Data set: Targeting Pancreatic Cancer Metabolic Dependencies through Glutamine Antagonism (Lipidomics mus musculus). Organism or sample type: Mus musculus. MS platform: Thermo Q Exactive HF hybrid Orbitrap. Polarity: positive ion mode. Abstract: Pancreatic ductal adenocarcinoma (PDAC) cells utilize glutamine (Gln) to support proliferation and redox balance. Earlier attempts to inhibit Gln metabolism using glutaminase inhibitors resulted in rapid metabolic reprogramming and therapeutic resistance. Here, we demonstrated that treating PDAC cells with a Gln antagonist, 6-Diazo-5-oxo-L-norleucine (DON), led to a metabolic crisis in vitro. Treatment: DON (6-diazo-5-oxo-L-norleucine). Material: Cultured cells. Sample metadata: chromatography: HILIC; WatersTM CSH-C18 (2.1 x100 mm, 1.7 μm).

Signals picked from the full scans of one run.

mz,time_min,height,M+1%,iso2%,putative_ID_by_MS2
776.5572,14.30,1.0e6,51,13,
752.5580,14.30,5.3e5,41,-,
798.5392,14.30,2.5e5,-,-,
796.5813,14.30,2.4e5,45,-,
720.5893,14.32,6.4e6,45,11,PC O-32:0; C40H82NO7P [M+H]+
770.6045,14.32,1.9e6,52,-,
540.5340,14.32,1.7e6,37,-,
742.5713,14.32,9.0e5,42,-,
726.5420,14.32,8.5e5,44,-,
800.6147,14.32,7.9e5,50,13,
562.5160,14.32,7.1e5,35,-,
598.5871,14.32,5.3e5,-,-,
792.5864,14.32,2.8e5,53,-,
447.3460,14.34,2.7e5,30,-,
589.4599,14.37,5.3e5,-,-,
746.6050,14.39,4.4e7,48,12,
768.5864,14.39,6.1e6,45,-,
804.6573,14.39,2.1e6,47,12,
853.5639,14.39,3.8e5,54,15,
769.0883,14.39,3.3e5,-,-,
1492.2019,14.39,3.3e5,107,-,
1515.1869,14.39,3.3e5,-,-,
784.5599,14.39,2.9e5,58,-,
796.6208,14.42,2.0e6,50,14,
830.6731,14.42,6.7e5,51,14,
778.5727,14.42,6.5e5,53,-,
601.3831,14.42,3.2e5,40,-,
659.4363,14.42,3.0e5,55,-,
772.6201,14.44,1.6e7,48,13,PC O-36:2; C44H86NO7P [M+H]+
794.6018,14.44,2.4e6,47,-,C44H86NNaO7P+
754.5731,14.44,1.1e6,50,-,
822.6357,14.44,6.5e5,60,-,
818.6023,14.44,2.8e5,53,-,
776.5546,14.44,2.2e5,-,-,
780.5885,14.46,5.0e5,64,22,
531.4070,14.48,4.1e5,-,-,
702.5424,14.51,6.0e6,44,-,
752.5579,14.51,2.2e6,48,-,
724.5243,14.51,1.2e6,42,-,
732.5529,14.51,3.8e5,48,-,
746.5065,14.51,3.4e5,44,-,
838.6304,14.51,2.9e5,58,17,
812.6151,14.53,7.6e5,53,-,
774.5397,14.53,4.2e5,51,-,
623.5214,14.53,3.9e5,-,-,
728.5580,14.55,1.6e6,43,-,
734.6048,14.55,4.1e5,47,12,
750.5396,14.55,3.6e5,44,-,
762.5992,14.60,6.9e5,52,-,
684.2024,14.62,8.1e6,65,44,
704.5580,14.62,6.5e6,44,10,
726.5398,14.62,1.2e6,45,-,
759.6363,14.62,1.1e6,46,-,
748.5217,14.62,3.5e5,34,-,
781.6184,14.62,2.3e5,-,-,
730.5734,14.65,4.3e6,46,12,
754.5737,14.65,1.4e6,48,16,
725.2286,14.65,1.2e6,61,44,
558.5083,14.65,6.8e5,34,-,
780.5888,14.65,4.8e5,52,-,
563.4636,14.65,3.8e5,-,-,
758.6047,14.65,3.3e5,46,-,
788.6153,14.67,1.9e7,49,14,PC 36:1; C44H86NO8P [M+H]+
814.6304,14.67,4.8e6,50,13,PC 38:2; C46H88NO8P [M+H]+
811.6672,14.67,3.4e6,54,16,
810.5969,14.67,2.8e6,48,11,C44H86NNaO8P+
846.6679,14.67,9.7e5,52,14,
833.6491,14.67,7.4e5,62,19,
836.6123,14.67,6.2e5,53,9,
895.5742,14.67,3.8e5,52,-,
872.6835,14.67,2.4e5,-,-,
584.5239,14.70,2.5e6,40,8,DG 32:1; C35H66O5 [M+NH4]+
589.4791,14.70,1.0e6,41,9,
770.5683,14.70,7.1e5,47,-,
549.4869,14.70,3.9e5,40,-,
734.6045,14.70,3.0e5,-,-,
625.5505,14.70,2.7e5,40,-,
785.6522,14.73,1.9e6,52,13,SM 40:2;O2; C45H89N2O6P [M+H]+
807.6337,14.73,5.1e5,54,13,
822.6567,14.73,2.9e5,49,-,
660.5555,14.73,2.2e5,39,-,
798.6358,14.75,6.7e5,57,12,
610.5399,14.77,2.0e6,41,8,
760.6203,14.77,1.2e6,47,9,
615.4950,14.77,1.1e6,38,8,
651.5663,14.77,2.5e5,43,8,
824.6513,14.79,2.6e5,61,19,
840.6462,14.81,3.1e5,48,12,
754.5735,14.83,2.8e5,49,-,
538.5186,14.85,7.8e6,39,7,
596.5718,14.85,7.0e6,39,8,
746.5685,14.85,6.4e6,46,11,
624.2356,14.85,2.2e6,56,31,
625.6234,14.85,1.4e6,40,9,
768.5500,14.85,1.3e6,53,12,
560.5003,14.85,1.2e6,37,7,
639.6391,14.85,9.8e5,41,10,
790.5318,14.85,5.0e5,42,-,
787.6673,14.85,3.2e5,37,12,
716.5580,14.85,2.4e5,47,-,
